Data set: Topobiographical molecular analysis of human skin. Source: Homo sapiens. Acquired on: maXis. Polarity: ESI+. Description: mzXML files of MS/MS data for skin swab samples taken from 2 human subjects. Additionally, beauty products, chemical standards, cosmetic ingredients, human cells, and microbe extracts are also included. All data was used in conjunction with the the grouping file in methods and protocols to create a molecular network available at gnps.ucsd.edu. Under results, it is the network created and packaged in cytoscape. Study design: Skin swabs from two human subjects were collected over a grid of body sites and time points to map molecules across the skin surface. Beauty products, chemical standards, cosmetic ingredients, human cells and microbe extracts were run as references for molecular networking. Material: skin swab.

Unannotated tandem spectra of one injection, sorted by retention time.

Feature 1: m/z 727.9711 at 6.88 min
(111.044, 13) (133.087, 25) (283.263, 100) (284.265, 31) (686.913, 13) (716.977, 15) (717.467, 14) (719.945, 17)
(725.482, 81) (725.985, 41)

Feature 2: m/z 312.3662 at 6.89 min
(103.052, 22) (107.083, 22) (124.035, 22) (149.060, 100) (227.236, 27) (249.141, 31) (279.233, 24) (282.242, 23)
(288.222, 30) (310.278, 22)

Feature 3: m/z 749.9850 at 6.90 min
(133.086, 16) (283.263, 100) (284.265, 28) (419.237, 9) (437.229, 8) (738.993, 9) (742.468, 9) (746.556, 22)
(747.500, 34) (747.994, 33)

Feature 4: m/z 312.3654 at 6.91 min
(97.102, 7) (118.077, 8) (134.981, 7) (149.060, 16) (161.093, 7) (191.006, 7) (220.206, 8) (264.908, 8)
(288.036, 8) (312.363, 100)

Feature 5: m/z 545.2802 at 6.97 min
(131.005, 5) (212.208, 6) (295.210, 6) (312.298, 7) (313.269, 9) (365.197, 6) (410.265, 5) (425.326, 5)
(475.313, 6) (545.275, 100)

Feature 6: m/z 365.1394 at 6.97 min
(139.983, 68) (174.993, 100) (251.045, 94) (254.099, 71) (282.239, 65) (285.137, 71) (319.155, 68) (344.176, 74)
(345.245, 71) (362.295, 91)

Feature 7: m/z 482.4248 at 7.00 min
(133.087, 14) (177.112, 21) (183.210, 17) (271.261, 16) (272.268, 11) (283.175, 53) (284.173, 12) (465.378, 100)
(466.378, 33) (480.227, 13)

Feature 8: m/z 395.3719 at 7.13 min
(105.070, 5) (133.101, 7) (145.100, 15) (147.116, 8) (159.117, 7) (173.131, 8) (199.145, 7) (255.210, 5)
(275.273, 5) (395.366, 100)

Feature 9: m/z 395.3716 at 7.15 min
(119.084, 32) (131.086, 38) (133.102, 39) (143.085, 25) (145.100, 100) (147.116, 28) (159.117, 42) (201.161, 36)
(275.271, 29) (289.286, 33)

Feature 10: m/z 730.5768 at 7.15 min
(173.154, 37) (175.130, 9) (214.150, 9) (231.194, 18) (289.238, 11) (311.293, 14) (680.048, 9) (713.543, 13)
(714.549, 10) (730.566, 100)

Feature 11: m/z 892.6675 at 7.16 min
(89.063, 50) (134.086, 76) (135.080, 46) (327.215, 44) (570.321, 64) (797.557, 46) (875.628, 98) (876.618, 56)
(877.631, 44) (885.084, 100)

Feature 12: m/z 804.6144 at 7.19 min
(293.178, 7) (311.184, 8) (311.291, 10) (331.668, 6) (547.405, 6) (719.062, 6) (787.571, 16) (788.593, 11)
(797.520, 7) (804.604, 100)

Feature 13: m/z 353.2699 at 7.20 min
(99.960, 8) (127.089, 8) (199.023, 20) (213.040, 8) (214.031, 8) (226.045, 8) (274.148, 10) (293.171, 8)
(335.295, 9) (353.266, 100)

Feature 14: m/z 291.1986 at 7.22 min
(103.054, 19) (105.070, 11) (118.042, 18) (133.063, 26) (140.040, 6) (156.075, 6) (161.060, 100) (162.062, 19)
(179.071, 45) (180.072, 14)

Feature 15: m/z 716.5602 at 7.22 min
(177.114, 5) (283.264, 5) (285.278, 5) (311.291, 11) (329.310, 5) (373.334, 5) (503.306, 6) (699.523, 22)
(700.534, 8) (716.550, 100)

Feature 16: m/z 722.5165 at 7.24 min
(133.085, 11) (177.114, 10) (311.295, 36) (312.295, 17) (702.342, 11) (713.800, 14) (715.126, 19) (718.553, 17)
(719.554, 23) (722.509, 100)

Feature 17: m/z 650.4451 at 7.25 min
(133.085, 18) (177.112, 17) (199.120, 19) (283.262, 100) (284.264, 31) (311.292, 42) (641.749, 17) (641.930, 25)
(647.754, 19) (650.439, 97)

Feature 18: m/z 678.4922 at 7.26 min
(133.068, 14) (266.168, 14) (283.262, 31) (311.293, 47) (312.294, 26) (365.133, 20) (593.722, 15) (628.695, 14)
(676.950, 19) (678.483, 100)

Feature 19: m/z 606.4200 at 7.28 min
(133.086, 7) (283.262, 77) (284.264, 18) (311.292, 16) (597.902, 13) (598.405, 11) (600.380, 8) (603.725, 7)
(604.063, 6) (606.412, 100)

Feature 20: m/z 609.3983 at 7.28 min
(133.086, 16) (283.262, 100) (284.266, 36) (311.293, 8) (597.902, 11) (598.903, 10) (606.413, 65) (606.915, 66)
(607.413, 39) (609.393, 51)

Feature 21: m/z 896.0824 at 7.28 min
(133.086, 17) (311.295, 90) (312.296, 34) (437.227, 13) (481.279, 13) (810.507, 11) (854.522, 13) (854.996, 13)
(893.589, 64) (894.093, 100)

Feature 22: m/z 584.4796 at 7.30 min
(133.085, 11) (177.111, 9) (283.262, 100) (284.266, 21) (285.275, 6) (329.301, 7) (371.226, 8) (567.445, 36)
(568.448, 15) (584.473, 59)

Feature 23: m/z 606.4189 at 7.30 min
(283.263, 100) (284.265, 28) (311.292, 40) (597.714, 13) (598.392, 17) (599.372, 12) (599.704, 24) (603.727, 18)
(604.388, 12) (606.414, 84)

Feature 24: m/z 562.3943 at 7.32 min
(283.262, 80) (284.266, 15) (553.875, 34) (554.376, 15) (554.879, 7) (555.377, 2) (556.350, 10) (556.849, 7)
(557.352, 2) (562.388, 100)

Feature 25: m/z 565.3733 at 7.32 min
(283.263, 100) (284.266, 21) (553.873, 12) (554.373, 15) (556.354, 16) (557.355, 10) (562.387, 35) (562.890, 37)
(563.390, 21) (565.366, 42)

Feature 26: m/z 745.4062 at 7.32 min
(311.296, 20) (312.294, 6) (384.193, 100) (385.194, 35) (402.201, 12) (437.230, 7) (577.976, 6) (733.462, 9)
(741.975, 8) (742.976, 8)

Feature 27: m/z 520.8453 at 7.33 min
(133.085, 7) (283.262, 100) (284.267, 24) (509.844, 16) (510.350, 13) (512.328, 19) (512.826, 12) (513.328, 10)
(518.361, 23) (518.861, 16)

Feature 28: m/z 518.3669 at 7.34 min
(263.144, 6) (283.262, 100) (284.266, 26) (509.847, 35) (510.345, 13) (510.844, 13) (512.325, 25) (512.823, 18)
(513.326, 6) (516.367, 5)

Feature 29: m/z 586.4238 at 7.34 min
(177.113, 7) (283.263, 100) (284.267, 27) (311.293, 14) (312.296, 9) (577.899, 19) (578.406, 12) (578.903, 13)
(584.404, 8) (584.471, 9)

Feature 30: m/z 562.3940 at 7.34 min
(108.054, 8) (113.061, 11) (283.263, 100) (284.267, 27) (311.294, 17) (368.158, 8) (553.880, 19) (554.872, 11)
(556.341, 10) (562.389, 56)

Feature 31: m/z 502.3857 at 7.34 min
(141.113, 6) (283.262, 56) (284.264, 22) (285.269, 9) (331.175, 6) (367.187, 7) (433.173, 7) (435.187, 7)
(458.177, 7) (502.380, 100)

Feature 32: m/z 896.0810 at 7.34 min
(133.088, 17) (175.097, 9) (311.294, 100) (312.296, 17) (327.203, 8) (437.234, 11) (525.285, 9) (893.599, 39)
(894.093, 35) (896.068, 74)

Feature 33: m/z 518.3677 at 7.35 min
(133.087, 6) (283.262, 100) (284.264, 17) (509.849, 49) (510.349, 29) (510.850, 9) (512.326, 33) (512.828, 17)
(513.322, 7) (518.361, 83)

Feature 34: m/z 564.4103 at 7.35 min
(133.085, 5) (177.113, 4) (283.262, 100) (284.264, 19) (555.889, 19) (556.385, 7) (556.883, 6) (557.384, 5)
(558.365, 9) (558.869, 6)

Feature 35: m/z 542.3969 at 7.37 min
(283.262, 100) (284.264, 31) (311.291, 6) (533.877, 37) (534.378, 22) (534.880, 7) (536.353, 18) (536.848, 6)
(540.383, 6) (542.389, 87)

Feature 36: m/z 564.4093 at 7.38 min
(282.002, 9) (283.262, 100) (284.265, 30) (311.289, 9) (522.324, 9) (553.876, 8) (555.892, 20) (556.391, 16)
(556.921, 13) (558.379, 10)

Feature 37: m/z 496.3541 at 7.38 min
(283.261, 100) (284.264, 32) (413.323, 35) (414.326, 32) (487.834, 48) (488.339, 14) (488.850, 15) (490.311, 32)
(490.811, 19) (496.349, 51)

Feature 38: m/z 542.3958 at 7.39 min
(133.084, 15) (283.263, 100) (284.265, 41) (284.304, 9) (533.876, 54) (534.376, 15) (534.878, 12) (536.358, 13)
(536.856, 7) (540.373, 8)

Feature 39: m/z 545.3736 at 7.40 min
(283.263, 100) (284.265, 27) (311.292, 19) (531.273, 23) (533.880, 16) (534.378, 21) (536.850, 19) (542.389, 42)
(542.890, 53) (545.369, 51)

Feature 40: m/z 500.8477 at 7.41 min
(283.262, 100) (284.265, 16) (489.851, 28) (490.351, 9) (490.847, 5) (492.327, 26) (492.829, 11) (498.364, 22)
(498.863, 17) (500.840, 59)

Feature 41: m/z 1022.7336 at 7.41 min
(89.059, 9) (109.100, 9) (283.263, 100) (284.267, 39) (620.324, 11) (786.027, 11) (810.993, 11) (826.901, 11)
(891.550, 15) (1022.720, 84)

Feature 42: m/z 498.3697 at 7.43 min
(239.236, 6) (283.262, 100) (284.264, 17) (311.283, 5) (489.849, 45) (490.349, 18) (490.852, 9) (492.327, 23)
(492.829, 8) (498.363, 59)

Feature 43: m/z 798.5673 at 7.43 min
(133.084, 5) (283.263, 100) (284.264, 28) (311.294, 7) (781.535, 15) (782.538, 16) (783.529, 5) (794.572, 7)
(795.567, 9) (798.556, 69)

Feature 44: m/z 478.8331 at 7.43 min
(133.084, 7) (283.263, 100) (284.266, 37) (467.838, 14) (468.340, 10) (470.313, 52) (470.814, 30) (476.346, 9)
(476.852, 14) (478.827, 50)

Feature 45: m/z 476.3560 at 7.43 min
(283.262, 100) (284.266, 20) (298.169, 7) (467.835, 21) (468.339, 17) (468.837, 11) (470.311, 40) (470.815, 15)
(471.310, 5) (476.353, 21)

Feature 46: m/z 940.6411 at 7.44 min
(283.263, 67) (284.266, 100) (285.270, 26) (683.382, 39) (803.509, 50) (804.516, 35) (855.036, 21) (918.636, 24)
(936.673, 76) (937.675, 45)

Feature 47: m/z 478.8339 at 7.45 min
(283.262, 100) (284.266, 17) (467.833, 16) (468.339, 18) (470.313, 52) (470.815, 32) (471.315, 9) (476.348, 23)
(476.852, 7) (478.827, 70)

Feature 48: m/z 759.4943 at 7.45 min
(283.264, 6) (284.267, 6) (285.270, 5) (311.297, 11) (503.246, 5) (738.492, 5) (753.002, 6) (755.475, 7)
(755.982, 4) (759.485, 100)

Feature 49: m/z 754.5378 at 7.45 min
(109.100, 6) (111.042, 5) (133.082, 4) (283.263, 100) (284.265, 17) (311.297, 10) (737.506, 17) (738.507, 9)
(752.938, 5) (754.530, 35)

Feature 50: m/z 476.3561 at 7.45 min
(277.140, 10) (283.263, 100) (284.260, 10) (298.176, 12) (377.208, 11) (467.834, 23) (468.337, 17) (470.317, 26)
(470.809, 24) (474.260, 12)

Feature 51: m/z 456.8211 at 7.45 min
(188.105, 11) (283.263, 100) (284.267, 67) (414.184, 13) (445.815, 13) (446.322, 13) (446.827, 14) (448.300, 42)
(448.807, 15) (449.296, 33)

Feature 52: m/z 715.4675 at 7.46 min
(133.086, 9) (284.264, 9) (311.292, 27) (695.484, 12) (700.969, 10) (708.977, 21) (709.958, 8) (710.483, 10)
(711.936, 7) (715.458, 100)

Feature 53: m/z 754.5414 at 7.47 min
(113.056, 7) (283.263, 100) (311.296, 18) (365.139, 8) (675.953, 8) (723.809, 7) (737.501, 24) (738.513, 9)
(739.501, 7) (752.949, 11)

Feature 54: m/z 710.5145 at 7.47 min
(133.081, 12) (263.821, 10) (283.264, 100) (284.268, 15) (365.137, 12) (440.059, 11) (693.476, 40) (694.485, 18)
(695.486, 13) (708.407, 14)

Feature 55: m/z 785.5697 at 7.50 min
(133.086, 12) (177.113, 12) (221.139, 8) (265.160, 8) (283.263, 100) (284.264, 27) (285.265, 6) (311.296, 9)
(415.347, 7) (785.561, 31)

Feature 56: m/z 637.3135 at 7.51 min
(117.072, 32) (147.116, 35) (151.015, 28) (199.123, 25) (311.293, 40) (337.024, 100) (338.027, 45) (393.086, 25)
(581.240, 87) (634.396, 39)

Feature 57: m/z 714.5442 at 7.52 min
(283.262, 100) (284.265, 13) (285.266, 7) (311.293, 7) (697.509, 23) (698.511, 9) (708.979, 5) (709.469, 7)
(709.984, 6) (714.534, 77)

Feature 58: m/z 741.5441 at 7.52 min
(133.084, 10) (177.112, 8) (283.262, 100) (284.265, 13) (311.293, 27) (415.343, 7) (483.383, 7) (733.467, 15)
(733.965, 8) (741.540, 19)

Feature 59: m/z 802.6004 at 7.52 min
(133.090, 9) (177.112, 6) (283.263, 100) (284.267, 21) (311.291, 11) (341.200, 8) (785.557, 12) (786.575, 8)
(794.517, 7) (801.014, 8)

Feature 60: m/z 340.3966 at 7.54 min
(105.034, 9) (107.087, 5) (163.073, 19) (184.194, 5) (185.158, 5) (191.177, 7) (240.241, 5) (323.697, 5)
(338.111, 9) (340.393, 100)
